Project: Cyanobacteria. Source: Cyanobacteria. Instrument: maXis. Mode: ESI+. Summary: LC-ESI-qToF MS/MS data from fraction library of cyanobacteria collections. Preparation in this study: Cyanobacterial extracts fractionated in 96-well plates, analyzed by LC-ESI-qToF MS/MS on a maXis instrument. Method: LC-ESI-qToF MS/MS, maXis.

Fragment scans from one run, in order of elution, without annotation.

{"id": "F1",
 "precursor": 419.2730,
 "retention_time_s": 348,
 "peak_list": [[125.062,0.07],[153.127,0.07],[252.855,0.08],[275.974,0.07],[283.930,0.08],[285.872,0.08],[305.254,0.08],[331.149,0.08],[356.706,0.08],[370.865,0.08],[371.171,0.08],[377.036,0.08],[417.258,0.56],[419.275,1.00]]}

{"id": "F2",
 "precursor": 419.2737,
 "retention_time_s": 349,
 "peak_list": [[135.025,0.03],[167.061,0.03],[191.077,0.04],[211.148,0.03],[215.106,0.04],[246.999,0.03],[265.213,0.04],[280.090,0.04],[282.906,0.05],[304.222,0.03],[307.156,0.03],[374.201,0.04],[417.263,0.21],[419.278,1.00]]}

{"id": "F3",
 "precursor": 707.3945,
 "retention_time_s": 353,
 "peak_list": [[109.102,0.04],[275.128,0.04],[352.254,0.04],[387.223,0.16],[388.224,0.05],[447.245,0.08],[448.259,0.05],[548.312,0.09],[549.306,0.06],[608.327,0.06],[647.374,0.22],[648.379,0.08],[650.388,0.04],[707.397,1.00]]}

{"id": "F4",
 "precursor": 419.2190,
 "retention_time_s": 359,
 "peak_list": [[157.096,0.06],[171.009,0.05],[179.046,0.05],[269.100,0.05],[276.851,0.06],[305.236,0.05],[307.208,0.06],[314.881,0.05],[318.231,0.06],[361.682,0.06],[389.215,0.09],[401.186,0.05],[417.261,0.19],[419.221,1.00]]}

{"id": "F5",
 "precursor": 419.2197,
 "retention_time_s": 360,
 "peak_list": [[187.070,0.02],[205.084,0.02],[223.181,0.02],[245.115,0.03],[275.135,0.02],[289.196,0.02],[302.904,0.02],[307.148,0.02],[345.936,0.02],[356.368,0.02],[389.214,0.06],[417.216,0.03],[417.259,0.06],[419.223,1.00]]}

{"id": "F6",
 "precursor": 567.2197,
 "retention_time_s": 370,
 "peak_list": [[135.050,0.07],[174.034,0.07],[185.044,0.06],[243.110,0.07],[294.944,0.06],[319.058,0.09],[356.236,0.07],[372.408,0.09],[430.924,0.08],[436.208,0.07],[463.248,0.06],[494.792,0.07],[565.224,0.70],[567.218,1.00]]}

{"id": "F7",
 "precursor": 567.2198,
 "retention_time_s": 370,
 "peak_list": [[164.115,0.06],[179.069,0.05],[226.943,0.10],[235.128,0.05],[294.941,0.06],[347.095,0.05],[362.927,0.08],[392.128,0.05],[395.220,0.04],[452.135,0.04],[458.974,0.05],[524.708,0.04],[565.223,1.00],[567.222,0.97]]}

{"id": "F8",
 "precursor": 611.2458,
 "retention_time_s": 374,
 "peak_list": [[164.071,0.05],[229.161,0.07],[249.108,0.06],[286.154,0.05],[305.135,0.06],[422.128,0.05],[424.115,0.05],[444.938,0.06],[478.842,0.05],[484.858,0.06],[577.218,0.06],[579.217,0.09],[609.247,0.86],[611.244,1.00]]}

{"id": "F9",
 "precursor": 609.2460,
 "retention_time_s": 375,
 "peak_list": [[189.054,0.03],[245.104,0.03],[297.174,0.02],[378.105,0.03],[380.098,0.02],[393.231,0.04],[459.836,0.03],[491.301,0.03],[495.155,0.03],[541.792,0.02],[579.232,0.04],[580.221,0.03],[607.235,0.07],[609.248,1.00]]}

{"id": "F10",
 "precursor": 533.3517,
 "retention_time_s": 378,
 "peak_list": [[110.972,0.05],[159.113,0.06],[255.123,0.07],[255.164,0.05],[312.839,0.05],[353.129,0.06],[389.170,0.05],[405.808,0.06],[406.145,0.06],[501.330,0.07],[503.035,0.05],[507.168,0.06],[530.304,0.05],[533.354,1.00]]}

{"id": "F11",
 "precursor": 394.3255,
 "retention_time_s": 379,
 "peak_list": [[190.071,0.06],[216.099,0.06],[251.070,0.07],[296.272,0.06],[297.150,0.06],[297.188,0.06],[330.360,0.07],[336.159,0.07],[351.093,0.07],[352.213,0.06],[352.262,0.06],[392.242,0.27],[392.314,0.24],[394.328,1.00]]}

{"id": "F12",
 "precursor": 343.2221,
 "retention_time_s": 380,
 "peak_list": [[159.118,0.01],[163.076,0.03],[175.147,0.01],[201.087,0.01],[203.133,0.02],[235.255,0.01],[294.897,0.01],[295.790,0.02],[310.292,0.01],[325.213,0.17],[326.213,0.03],[327.218,0.02],[341.267,0.05],[343.225,1.00]]}

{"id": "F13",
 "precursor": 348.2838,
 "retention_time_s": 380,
 "peak_list": [[118.086,0.06],[191.137,0.08],[215.056,0.05],[223.089,0.06],[244.114,0.10],[248.139,0.08],[284.289,0.06],[291.091,0.07],[297.130,0.06],[311.180,0.07],[319.888,0.07],[328.197,0.07],[346.284,0.07],[348.288,1.00]]}

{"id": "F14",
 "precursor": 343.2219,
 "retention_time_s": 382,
 "peak_list": [[231.096,0.01],[325.212,0.25],[325.696,0.01],[326.218,0.07],[327.215,0.02],[341.176,0.02],[341.211,0.02],[341.263,0.08],[343.225,1.00]]}

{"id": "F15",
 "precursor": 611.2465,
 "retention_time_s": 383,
 "peak_list": [[200.081,0.06],[223.098,0.07],[242.124,0.05],[243.104,0.06],[261.115,0.06],[291.227,0.06],[329.130,0.07],[343.220,0.07],[419.143,0.06],[513.331,0.07],[577.212,0.06],[580.211,0.06],[609.247,1.00],[611.246,0.99]]}

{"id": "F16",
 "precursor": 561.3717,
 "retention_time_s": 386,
 "peak_list": [[168.137,0.05],[203.028,0.04],[220.939,0.04],[237.075,0.04],[263.127,0.05],[387.226,0.04],[438.819,0.05],[446.903,0.04],[452.750,0.04],[514.199,0.04],[538.610,0.06],[559.183,0.04],[559.372,0.05],[561.376,1.00]]}

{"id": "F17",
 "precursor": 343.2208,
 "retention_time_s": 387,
 "peak_list": [[163.079,0.08],[185.140,0.08],[281.985,0.08],[283.223,0.07],[302.160,0.09],[313.223,0.08],[323.250,0.07],[323.669,0.09],[325.212,0.43],[326.214,0.15],[341.122,0.09],[341.211,0.14],[341.266,0.75],[343.224,1.00]]}

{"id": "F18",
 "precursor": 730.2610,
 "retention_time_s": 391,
 "peak_list": [[215.087,0.21],[361.251,0.22],[394.328,1.00],[395.328,0.28],[437.246,0.37],[438.263,0.21],[655.265,0.23],[667.259,0.31],[668.270,0.25],[685.279,0.22],[727.265,0.51],[727.458,0.75],[728.269,0.48],[730.265,0.61]]}

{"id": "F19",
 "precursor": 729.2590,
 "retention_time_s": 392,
 "peak_list": [[360.249,0.13],[361.252,0.11],[394.328,0.31],[437.252,0.20],[439.307,0.14],[465.241,0.20],[636.253,0.17],[637.242,0.18],[665.258,0.16],[667.263,0.21],[683.282,0.12],[727.271,1.00],[727.458,0.51],[729.266,0.88]]}

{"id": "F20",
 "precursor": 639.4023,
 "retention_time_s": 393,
 "peak_list": [[177.152,0.06],[231.094,0.05],[301.141,0.20],[303.892,0.07],[335.120,0.06],[360.249,1.00],[361.253,0.11],[362.246,0.08],[460.733,0.07],[487.273,0.08],[568.337,0.06],[612.292,0.05],[637.422,0.05],[639.402,0.23]]}

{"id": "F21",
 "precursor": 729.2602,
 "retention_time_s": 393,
 "peak_list": [[183.064,0.19],[392.305,0.13],[394.326,0.13],[437.245,0.23],[455.249,0.18],[465.252,0.19],[466.253,0.13],[493.170,0.15],[637.253,0.19],[667.260,0.34],[685.273,0.17],[727.262,0.51],[727.458,1.00],[729.263,0.85]]}

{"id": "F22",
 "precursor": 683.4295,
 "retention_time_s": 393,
 "peak_list": [[253.114,0.06],[265.164,0.05],[289.186,0.06],[346.918,0.05],[348.284,0.14],[349.190,0.05],[360.251,0.11],[370.245,0.07],[372.283,0.06],[407.321,0.05],[408.191,0.08],[429.834,0.05],[650.350,0.06],[683.434,1.00]]}

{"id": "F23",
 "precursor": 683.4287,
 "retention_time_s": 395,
 "peak_list": [[158.967,0.05],[159.078,0.04],[185.093,0.05],[226.965,0.05],[348.286,0.10],[354.106,0.05],[360.247,0.07],[408.188,0.10],[409.195,0.06],[413.268,0.05],[469.309,0.05],[593.739,0.05],[597.335,0.07],[683.433,1.00]]}

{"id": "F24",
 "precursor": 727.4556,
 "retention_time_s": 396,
 "peak_list": [[139.109,0.05],[177.088,0.05],[215.088,0.06],[238.192,0.05],[285.158,0.05],[289.189,0.05],[348.293,0.04],[350.310,0.06],[399.201,0.05],[417.059,0.05],[435.215,0.08],[650.609,0.05],[725.804,0.05],[727.459,1.00]]}

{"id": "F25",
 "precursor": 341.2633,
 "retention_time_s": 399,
 "peak_list": [[159.110,0.06],[167.120,0.06],[191.013,0.06],[226.093,0.08],[236.062,0.06],[254.135,0.05],[285.071,0.06],[292.895,0.07],[301.141,0.83],[302.144,0.15],[303.156,0.07],[307.148,0.06],[320.685,0.06],[341.264,1.00]]}

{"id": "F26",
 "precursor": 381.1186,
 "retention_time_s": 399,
 "peak_list": [[149.034,0.07],[214.029,0.07],[214.180,0.08],[229.125,0.07],[245.082,0.08],[273.062,0.09],[301.139,1.00],[302.144,0.20],[302.190,0.08],[317.202,0.07],[356.063,0.07],[360.252,0.08],[363.111,0.13],[378.265,0.13]]}

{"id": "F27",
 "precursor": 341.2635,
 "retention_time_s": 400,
 "peak_list": [[110.102,0.04],[154.965,0.03],[228.232,0.03],[229.010,0.07],[263.905,0.04],[271.929,0.03],[277.205,0.04],[280.266,0.04],[286.137,0.05],[292.203,0.04],[301.138,0.36],[302.143,0.09],[339.298,0.04],[341.266,1.00]]}

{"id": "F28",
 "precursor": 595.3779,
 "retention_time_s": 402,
 "peak_list": [[226.224,0.02],[249.149,0.03],[280.116,0.02],[299.146,0.02],[301.135,0.02],[317.117,0.04],[320.253,0.06],[321.258,0.03],[331.166,0.03],[331.196,0.02],[504.236,0.02],[509.272,0.03],[575.395,0.02],[595.381,1.00]]}

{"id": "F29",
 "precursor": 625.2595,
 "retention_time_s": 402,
 "peak_list": [[263.184,0.13],[288.918,0.07],[305.073,0.08],[348.207,0.11],[348.286,0.09],[349.287,0.08],[428.316,0.08],[451.800,0.07],[453.113,0.08],[468.137,0.07],[470.130,0.09],[623.265,1.00],[623.352,0.12],[625.265,0.94]]}

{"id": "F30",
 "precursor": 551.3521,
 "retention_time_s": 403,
 "peak_list": [[111.044,0.02],[161.133,0.02],[199.092,0.04],[219.035,0.03],[249.222,0.02],[256.154,0.02],[310.166,0.02],[421.858,0.02],[465.244,0.02],[483.313,0.02],[493.253,0.02],[548.396,0.03],[549.342,0.03],[551.354,1.00]]}

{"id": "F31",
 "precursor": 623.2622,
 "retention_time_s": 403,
 "peak_list": [[207.121,0.04],[302.208,0.05],[343.229,0.05],[348.090,0.04],[348.284,0.09],[349.175,0.05],[378.099,0.05],[407.251,0.07],[468.136,0.08],[505.368,0.04],[514.830,0.04],[524.179,0.05],[566.843,0.04],[623.265,1.00]]}

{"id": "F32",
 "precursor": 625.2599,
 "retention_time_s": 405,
 "peak_list": [[233.123,0.05],[262.190,0.04],[311.103,0.05],[345.200,0.05],[348.211,0.07],[348.289,0.10],[378.099,0.04],[379.094,0.04],[408.263,0.04],[463.502,0.04],[548.372,0.04],[593.242,0.04],[623.265,0.87],[625.264,1.00]]}

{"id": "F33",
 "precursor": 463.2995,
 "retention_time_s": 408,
 "peak_list": [[124.998,0.04],[155.067,0.03],[156.075,0.04],[185.134,0.04],[186.086,0.03],[199.100,0.04],[243.117,0.03],[291.146,0.03],[307.156,0.04],[337.159,0.05],[377.190,0.07],[391.209,0.04],[430.185,0.04],[463.303,1.00]]}

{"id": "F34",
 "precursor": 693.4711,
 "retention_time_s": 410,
 "peak_list": [[174.024,0.11],[219.109,0.13],[235.127,0.11],[238.948,0.11],[277.139,0.10],[288.928,0.16],[301.139,0.25],[375.267,0.15],[378.830,0.11],[415.683,0.13],[419.186,0.39],[440.162,0.11],[493.244,0.11],[693.479,1.00]]}

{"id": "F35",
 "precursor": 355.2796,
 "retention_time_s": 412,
 "peak_list": [[100.072,0.06],[145.067,0.06],[165.091,0.06],[215.085,0.07],[220.938,0.06],[227.123,0.07],[252.131,0.07],[271.152,0.06],[277.216,0.06],[277.945,0.07],[288.921,0.07],[340.277,0.10],[353.261,0.10],[355.282,1.00]]}

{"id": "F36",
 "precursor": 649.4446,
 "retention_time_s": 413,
 "peak_list": [[150.088,0.05],[192.961,0.06],[317.220,0.05],[338.107,0.05],[350.676,0.05],[359.245,0.05],[374.220,0.05],[375.252,0.12],[526.229,0.05],[547.767,0.05],[562.318,0.05],[638.025,0.05],[646.535,0.05],[649.449,1.00]]}

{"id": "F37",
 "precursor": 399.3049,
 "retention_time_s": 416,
 "peak_list": [[149.100,0.09],[197.138,0.08],[201.101,0.09],[225.148,0.07],[262.932,0.08],[271.149,0.16],[286.922,0.08],[302.149,0.07],[314.831,0.08],[336.932,0.07],[342.137,0.08],[357.172,0.08],[397.294,0.08],[399.308,1.00]]}

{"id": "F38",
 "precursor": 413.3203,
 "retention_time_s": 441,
 "peak_list": [[141.168,0.05],[164.888,0.07],[187.143,0.06],[226.104,0.06],[243.144,0.06],[272.155,0.06],[278.087,0.06],[278.824,0.07],[301.142,0.07],[325.185,0.07],[346.239,0.06],[370.876,0.10],[398.265,0.07],[413.323,1.00]]}

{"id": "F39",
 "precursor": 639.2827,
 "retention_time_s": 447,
 "peak_list": [[127.071,0.08],[226.943,0.07],[288.921,0.12],[320.186,0.09],[336.918,0.07],[390.880,0.07],[420.832,0.07],[509.218,0.09],[559.370,0.08],[568.388,0.08],[571.852,0.08],[600.606,0.07],[637.134,0.07],[639.286,1.00]]}

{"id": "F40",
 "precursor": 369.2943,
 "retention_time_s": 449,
 "peak_list": [[113.057,0.08],[127.078,0.08],[147.116,0.08],[198.962,0.07],[203.014,0.07],[206.011,0.07],[213.122,0.08],[220.936,0.07],[258.287,0.08],[325.831,0.07],[340.927,0.07],[348.666,0.10],[367.280,0.10],[369.294,1.00]]}

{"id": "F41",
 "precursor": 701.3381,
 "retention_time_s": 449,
 "peak_list": [[109.056,0.11],[128.951,0.13],[151.072,0.10],[220.141,0.10],[226.949,0.10],[296.988,0.10],[333.191,0.13],[372.277,0.10],[425.902,0.10],[526.844,0.10],[543.809,0.11],[611.740,0.10],[699.348,0.73],[701.342,1.00]]}

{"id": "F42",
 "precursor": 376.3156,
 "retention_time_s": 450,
 "peak_list": [[143.091,0.02],[195.124,0.03],[226.027,0.02],[227.109,0.02],[257.219,0.02],[288.942,0.02],[295.164,0.02],[298.934,0.02],[322.060,0.02],[327.173,0.03],[351.926,0.02],[352.083,0.02],[366.703,0.02],[376.320,1.00]]}

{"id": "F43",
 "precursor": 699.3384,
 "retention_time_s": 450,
 "peak_list": [[133.983,0.08],[173.082,0.07],[193.049,0.07],[288.921,0.07],[301.206,0.07],[346.307,0.08],[348.298,0.07],[357.034,0.07],[405.215,0.09],[424.894,0.08],[542.224,0.07],[605.397,0.07],[637.578,0.09],[699.343,1.00]]}

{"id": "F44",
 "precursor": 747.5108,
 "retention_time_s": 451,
 "peak_list": [[165.055,0.05],[255.202,0.05],[392.234,0.05],[403.203,0.05],[429.096,0.05],[445.223,0.05],[456.280,0.05],[519.304,0.06],[536.318,0.20],[537.321,0.08],[600.354,0.07],[669.391,0.06],[709.370,0.07],[747.514,1.00]]}

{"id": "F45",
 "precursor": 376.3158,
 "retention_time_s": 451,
 "peak_list": [[101.004,0.03],[133.084,0.03],[138.090,0.03],[192.102,0.03],[195.121,0.10],[202.142,0.04],[287.021,0.03],[288.141,0.03],[310.854,0.04],[326.055,0.04],[335.160,0.04],[336.371,0.04],[374.312,0.03],[376.319,1.00]]}

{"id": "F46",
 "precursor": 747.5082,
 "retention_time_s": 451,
 "peak_list": [[194.932,0.06],[234.185,0.08],[294.163,0.07],[376.245,0.08],[394.253,0.14],[445.818,0.07],[455.345,0.11],[518.311,0.06],[531.474,0.07],[536.321,0.30],[537.319,0.07],[652.769,0.06],[675.305,0.06],[747.513,1.00]]}

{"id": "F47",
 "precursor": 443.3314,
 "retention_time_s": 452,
 "peak_list": [[107.086,0.09],[179.072,0.07],[204.113,0.10],[273.089,0.08],[330.237,0.08],[340.138,0.08],[348.258,0.08],[362.333,0.09],[376.313,0.10],[377.337,0.10],[421.249,0.10],[423.372,0.09],[441.763,0.11],[443.333,1.00]]}

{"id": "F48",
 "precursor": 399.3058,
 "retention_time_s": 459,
 "peak_list": [[166.128,0.05],[237.102,0.05],[240.063,0.05],[253.228,0.06],[255.125,0.05],[276.182,0.05],[277.191,0.04],[307.814,0.04],[346.161,0.05],[346.250,0.05],[353.858,0.05],[397.168,0.05],[397.195,0.09],[399.306,1.00]]}

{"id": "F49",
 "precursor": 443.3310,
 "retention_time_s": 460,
 "peak_list": [[143.090,0.10],[233.132,0.09],[236.135,0.09],[242.921,0.09],[282.198,0.09],[340.159,0.08],[364.887,0.08],[405.130,0.08],[423.363,0.08],[427.365,0.10],[430.246,0.09],[431.299,0.10],[441.294,0.22],[443.334,1.00]]}

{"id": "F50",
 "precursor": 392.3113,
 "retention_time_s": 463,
 "peak_list": [[150.088,0.08],[164.102,0.11],[165.113,0.07],[179.128,0.05],[220.164,0.09],[221.171,0.32],[222.175,0.09],[236.160,0.14],[250.175,0.13],[251.173,0.06],[290.215,0.08],[374.302,0.17],[375.301,0.09],[392.310,1.00]]}

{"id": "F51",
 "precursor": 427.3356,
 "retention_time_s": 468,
 "peak_list": [[123.044,0.10],[158.961,0.18],[215.166,0.10],[251.022,0.09],[333.176,0.11],[365.960,0.14],[368.909,0.10],[370.896,0.13],[379.803,0.10],[387.176,0.12],[407.333,0.10],[425.279,0.12],[425.326,0.10],[427.339,1.00]]}

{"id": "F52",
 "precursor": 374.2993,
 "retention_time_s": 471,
 "peak_list": [[197.149,0.04],[220.933,0.04],[242.105,0.05],[255.233,0.05],[261.163,0.05],[279.892,0.04],[288.928,0.04],[305.921,0.05],[331.029,0.05],[336.866,0.04],[352.926,0.04],[356.074,0.05],[372.278,0.05],[374.302,1.00]]}

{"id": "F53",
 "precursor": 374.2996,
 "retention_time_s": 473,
 "peak_list": [[159.115,0.06],[187.064,0.08],[219.199,0.06],[234.977,0.07],[259.297,0.06],[296.913,0.06],[305.215,0.05],[307.186,0.08],[316.125,0.06],[335.232,0.05],[344.190,0.09],[355.368,0.05],[372.307,0.06],[374.303,1.00]]}

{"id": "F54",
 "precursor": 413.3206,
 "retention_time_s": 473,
 "peak_list": [[117.073,0.08],[189.092,0.07],[238.136,0.07],[270.924,0.07],[282.301,0.08],[301.149,0.10],[325.242,0.09],[345.813,0.07],[371.206,0.07],[377.340,0.08],[393.872,0.08],[395.319,0.09],[410.669,0.07],[413.323,1.00]]}

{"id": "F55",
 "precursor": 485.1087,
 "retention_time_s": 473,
 "peak_list": [[197.088,0.10],[350.895,0.10],[358.007,0.12],[372.254,0.10],[382.873,0.09],[415.171,0.10],[424.305,0.09],[427.143,0.09],[464.358,0.14],[465.392,0.14],[466.380,0.09],[475.294,0.09],[483.327,0.09],[485.111,1.00]]}

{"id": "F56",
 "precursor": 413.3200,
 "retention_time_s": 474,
 "peak_list": [[107.039,0.05],[204.181,0.06],[210.113,0.05],[250.231,0.06],[267.180,0.06],[285.195,0.06],[345.181,0.06],[363.007,0.06],[373.150,0.05],[379.307,0.05],[380.715,0.06],[396.333,0.06],[411.331,0.05],[413.323,1.00]]}

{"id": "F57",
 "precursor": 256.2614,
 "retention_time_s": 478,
 "peak_list": [[64.994,0.03],[111.119,0.03],[111.148,0.03],[121.089,0.03],[150.137,0.02],[158.924,0.02],[181.118,0.02],[195.913,0.03],[207.032,0.02],[214.151,0.03],[219.232,0.03],[254.052,0.02],[254.169,0.02],[256.262,1.00]]}

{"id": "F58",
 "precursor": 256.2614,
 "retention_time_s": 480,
 "peak_list": [[130.129,0.02],[165.899,0.02],[184.974,0.02],[189.037,0.03],[202.138,0.02],[213.968,0.03],[234.931,0.02],[236.192,0.03],[237.181,0.03],[250.933,0.02],[256.261,1.00]]}

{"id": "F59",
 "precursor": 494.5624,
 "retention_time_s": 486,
 "peak_list": [[95.086,0.06],[170.115,0.05],[226.954,0.05],[244.938,0.05],[270.309,0.05],[288.925,0.06],[297.150,0.08],[341.243,0.06],[359.184,0.06],[420.326,0.06],[447.251,0.06],[451.318,0.05],[455.316,0.08],[494.564,1.00]]}

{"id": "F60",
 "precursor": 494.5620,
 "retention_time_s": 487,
 "peak_list": [[109.070,0.10],[184.985,0.09],[220.939,0.09],[233.086,0.10],[258.203,0.11],[288.920,0.21],[308.265,0.09],[378.853,0.09],[404.870,0.09],[418.275,0.09],[418.866,0.10],[424.871,0.12],[428.687,0.09],[494.564,1.00]]}
